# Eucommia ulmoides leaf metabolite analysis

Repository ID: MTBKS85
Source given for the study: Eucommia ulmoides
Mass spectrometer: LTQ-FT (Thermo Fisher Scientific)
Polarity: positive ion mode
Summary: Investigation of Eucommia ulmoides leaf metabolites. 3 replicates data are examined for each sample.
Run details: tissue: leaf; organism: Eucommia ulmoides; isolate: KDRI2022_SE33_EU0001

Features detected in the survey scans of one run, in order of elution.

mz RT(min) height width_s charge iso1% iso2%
376.038 6.29 8.4e4 18 1 21 82
381.080 6.37 3.9e5 12 1 13 9
381.070 6.37 8.7e4 15 1 13 -
361.153 6.37 8.4e4 9 1 15 -
365.106 6.39 5.0e5 10 1 13 -
325.113 6.39 4.4e5 10 - - -
649.219 6.39 1.0e5 12 1 36 -
325.106 6.39 9.0e4 14 1 10 -
365.096 6.39 8.8e4 15 1 14 -
685.241 6.42 7.7e4 17 1 19 -
360.150 6.46 6.8e5 19 1 16 3
707.222 6.46 2.7e5 23 - - -
360.141 6.46 1.5e5 19 1 13 -
365.106 6.49 4.3e5 10 1 1 -
702.267 6.49 2.5e5 13 1 23 6
522.203 6.49 1.6e5 15 1 20 -
527.159 6.49 1.3e5 11 1 15 -
1044.384 6.49 1.2e5 11 1 37 -
376.038 6.49 7.9e4 17 - - -
385.134 6.64 1.4e5 12 1 14 -
346.171 6.75 1.0e5 14 1 15 -
351.126 6.78 1.1e5 12 1 12 -
376.038 6.84 1.1e5 13 1 19 16
247.079 6.91 1.2e5 6 - - -
485.198 6.94 7.1e5 6 - - -
735.268 6.94 1.9e5 8 - - -
603.225 6.94 1.6e5 6 - - -
521.209 6.97 2.3e6 8 1 22 2
261.103 6.97 9.3e5 8 1 12 -
521.191 6.97 4.7e5 8 1 20 -
559.235 6.97 4.2e5 10 - - -
485.182 6.97 9.5e4 8 - - -
261.108 7.01 4.5e6 8 1 1 -
261.106 7.01 1.2e6 8 1 10 -
262.112 7.01 4.9e5 8 - - -
521.202 7.01 3.2e5 8 - - -
262.107 7.01 1.7e5 8 - - -
512.188 7.04 4.6e5 6 1 20 -
529.224 7.04 3.2e5 8 - - -
637.246 7.04 2.5e5 6 - - -
